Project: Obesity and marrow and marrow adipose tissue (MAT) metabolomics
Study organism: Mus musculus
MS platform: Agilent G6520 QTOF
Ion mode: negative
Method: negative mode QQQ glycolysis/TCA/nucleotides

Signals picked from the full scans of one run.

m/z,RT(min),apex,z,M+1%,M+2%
274.052,14.73,1.2e3,-,-,-
345.091,14.78,1.4e3,-,-,-
194.907,14.83,1.2e3,-,-,-
513.296,14.86,1.0e3,-,-,-
488.282,14.94,1.2e3,-,-,-
472.252,14.96,9.0e2,-,-,-
199.805,14.98,1.8e3,-,-,-
470.258,15.01,1.1e3,-,-,-
284.269,15.09,1.6e3,-,-,-
325.186,15.09,1.4e3,-,-,-
311.171,15.09,1.2e3,-,-,-
421.229,15.09,1.2e3,-,-,-
380.977,15.09,9.3e2,-,-,-
289.910,15.11,1.1e3,-,-,-
463.269,15.13,1.1e3,-,-,-
488.282,15.21,1.2e3,-,-,-
306.078,15.23,1.2e3,-,-,-
134.894,15.33,1.8e3,-,-,-
197.808,15.34,3.2e3,-,-,-
433.297,15.36,9.4e2,-,-,-
515.289,15.38,9.6e2,-,-,-
503.277,15.39,1.6e3,-,-,-
463.266,15.39,1.2e3,-,-,-
162.839,15.43,5.2e3,-,-,-
270.900,15.43,9.6e2,-,-,-
306.076,15.44,1.3e3,-,-,-
348.875,15.44,1.2e3,-,-,-
462.269,15.44,9.4e2,-,-,-
249.975,15.51,2.8e3,-,-,-
290.907,15.53,9.8e2,-,-,-
194.905,15.54,1.0e3,-,-,-
287.912,15.64,2.1e3,-,-,-
207.070,15.67,1.5e3,-,-,-
339.035,15.69,1.3e3,-,-,-
348.873,15.69,1.0e3,-,-,-
289.912,15.71,9.3e2,-,-,-
208.935,15.74,6.8e3,-,-,-
207.069,15.76,1.3e3,-,-,-
311.905,15.77,1.2e3,-,-,-
325.181,15.79,1.0e3,-,-,-
503.280,15.86,1.6e3,-,-,-
195.811,15.87,2.4e3,-,-,-
284.269,15.87,1.6e3,-,-,-
530.317,15.87,9.0e2,-,-,-
311.171,15.89,1.4e3,-,-,-
470.257,15.92,1.2e3,-,-,-
529.292,15.99,9.6e2,-,-,-
209.935,16.04,9.7e2,-,-,-
309.103,16.07,3.0e3,1,14,-
289.909,16.07,1.1e3,-,-,-
396.866,16.09,1.2e3,-,-,-
293.891,16.09,1.0e3,-,-,-
462.269,16.14,1.2e3,-,-,-
505.281,16.16,9.0e2,-,-,-
256.237,16.17,1.4e3,-,-,-
312.904,16.19,1.3e3,-,-,-
365.890,16.19,1.0e3,-,-,-
175.044,16.22,3.9e3,-,-,-
501.267,16.22,1.4e3,-,-,-
194.907,16.22,1.1e3,-,-,-
233.925,16.27,3.3e3,-,-,-
346.877,16.32,1.9e3,-,-,-
207.070,16.32,1.5e3,-,-,-
345.090,16.34,1.1e3,-,-,-
486.257,16.34,9.1e2,-,-,-
268.902,16.37,1.7e3,-,-,-
470.256,16.45,1.2e3,-,-,-
472.250,16.45,9.3e2,-,-,-
366.888,16.49,2.4e3,-,-,-
444.242,16.49,1.4e3,-,-,-
272.884,16.50,8.9e2,-,-,-
309.103,16.54,1.3e3,-,-,-
310.903,16.57,3.6e3,-,-,-
364.890,16.59,4.3e3,-,-,-
209.934,16.72,9.2e2,-,-,-
315.043,16.75,2.9e3,-,-,-
210.932,16.84,3.2e3,-,-,-
348.875,16.84,1.1e3,-,-,-
339.034,16.84,1.0e3,-,-,-
529.293,16.85,1.1e3,-,-,-
370.870,16.88,1.9e3,-,-,-
517.278,16.88,9.1e2,-,-,-
188.982,16.93,1.5e3,-,-,-
329.031,16.93,1.3e3,-,-,-
472.251,16.95,9.6e2,-,-,-
286.913,16.98,1.2e4,-,-,-
345.092,16.98,1.0e3,-,-,-
225.072,16.98,9.7e2,-,-,-
489.279,17.00,2.4e3,1,33,-
515.285,17.00,1.2e3,-,-,-
291.088,17.03,9.6e2,-,-,-
274.054,17.03,9.3e2,-,-,-
288.910,17.07,6.0e3,-,-,-
433.297,17.07,1.7e3,-,-,-
396.866,17.07,1.5e3,-,-,-
365.889,17.08,1.0e3,-,-,-
211.056,17.12,1.1e3,-,-,-
462.267,17.12,1.1e3,-,-,-
289.910,17.13,1.1e3,-,-,-
187.098,17.15,1.4e3,-,-,-
513.297,17.15,1.0e3,-,-,-
313.054,17.20,2.2e3,-,-,-
145.051,17.23,1.0e3,-,-,-
256.239,17.27,1.1e3,-,-,-
117.019,17.30,6.2e3,-,-,-
74.025,17.32,1.1e3,-,-,-
279.036,17.33,2.0e3,-,-,-
275.023,17.33,2.0e3,-,-,-
314.967,17.33,1.3e3,-,-,-
462.271,17.33,1.1e3,-,-,-
133.015,17.35,4.6e4,1,5,2
137.028,17.35,2.4e4,-,-,-
115.004,17.35,1.3e4,1,5,-
119.018,17.35,6.5e3,-,-,-
314.963,17.35,9.3e2,-,-,-
71.014,17.37,2.4e3,-,-,-
236.988,17.37,1.5e3,-,-,-
241.003,17.37,9.6e2,-,-,-
207.070,17.38,1.3e3,-,-,-
325.023,17.47,1.6e3,-,-,-
678.099,17.50,1.1e3,-,-,-
664.120,17.53,6.8e3,1,30,7
806.134,17.53,4.6e3,1,37,9
792.140,17.53,1.1e3,1,45,-
138.975,17.53,1.1e3,-,-,-
784.153,17.55,5.3e4,1,34,9
309.102,17.55,1.2e3,-,-,-
391.572,17.56,3.0e3,2,30,-
680.115,17.56,1.4e3,1,24,-
325.020,17.60,1.7e3,-,-,-
311.172,17.65,1.2e3,-,-,-
325.184,17.66,1.2e3,-,-,-
421.225,17.66,9.7e2,-,-,-
346.876,17.70,1.1e3,-,-,-
207.016,17.73,1.9e3,-,-,-
207.069,17.73,1.4e3,-,-,-
503.277,17.76,1.7e3,-,-,-
366.889,17.76,1.7e3,-,-,-
513.299,17.76,1.0e3,-,-,-
365.889,17.76,9.7e2,-,-,-
288.912,17.78,4.8e3,-,-,-
364.891,17.78,3.2e3,-,-,-
306.992,17.78,1.1e3,-,-,-
229.012,17.80,1.6e4,1,8,-
138.981,17.80,1.4e3,-,-,-
268.903,17.81,1.0e3,-,-,-
96.969,17.83,3.1e3,-,-,-
470.257,17.85,9.4e2,-,-,-
171.007,17.86,2.2e4,1,6,-
212.962,17.86,1.5e3,-,-,-
401.027,17.86,1.3e3,-,-,-
194.908,17.88,1.1e3,-,-,-
464.907,17.88,9.5e2,-,-,-
272.885,17.88,8.9e2,-,-,-
386.931,17.90,2.1e3,-,-,-
343.022,17.90,2.0e3,-,-,-
431.038,17.90,1.1e3,-,-,-
290.946,17.90,9.2e2,-,-,-
259.023,17.91,1.5e4,1,10,-
265.044,17.91,7.7e3,-,-,-
326.964,17.91,5.1e3,1,13,-
291.083,17.91,2.0e3,-,-,-
414.980,17.91,1.3e3,-,-,-
316.982,17.91,1.3e3,-,-,-
356.992,17.93,2.9e3,-,-,-
363.008,17.93,1.6e3,-,-,-
337.001,17.93,1.3e3,-,-,-
426.886,17.95,1.2e3,-,-,-
387.002,17.96,2.5e3,-,-,-
784.152,17.96,1.5e3,-,-,-
252.916,17.98,2.9e3,-,-,-
59.014,17.98,1.2e3,-,-,-
289.034,18.00,1.8e4,1,9,-
367.012,18.00,1.3e3,-,-,-
198.955,18.06,1.3e3,-,-,-
270.938,18.08,1.3e3,-,-,-
247.041,18.10,1.5e3,-,-,-
287.921,18.16,1.5e3,-,-,-
209.937,18.18,1.0e3,-,-,-
515.286,18.21,1.1e3,-,-,-
268.903,18.23,1.3e3,-,-,-
59.014,18.33,2.7e3,-,-,-
439.054,18.41,1.0e3,-,-,-
346.057,18.43,5.3e4,1,14,2
361.076,18.43,2.4e4,-,-,-
404.016,18.43,2.6e3,1,17,59
366.895,18.43,1.7e3,-,-,-
693.121,18.43,1.3e3,1,35,-
281.249,18.43,1.1e3,-,-,-
121.030,18.44,2.9e3,-,-,-
360.075,18.44,2.9e3,-,-,-
424.034,18.44,2.3e3,-,-,-
708.139,18.44,1.2e3,-,-,-
419.033,18.44,1.1e3,-,-,-
165.020,18.46,2.7e3,-,-,-
490.284,18.46,9.1e2,-,-,-
558.066,18.49,1.0e3,-,-,-
294.889,18.68,9.8e2,-,-,-
209.935,18.68,9.5e2,-,-,-
289.911,18.68,9.3e2,-,-,-
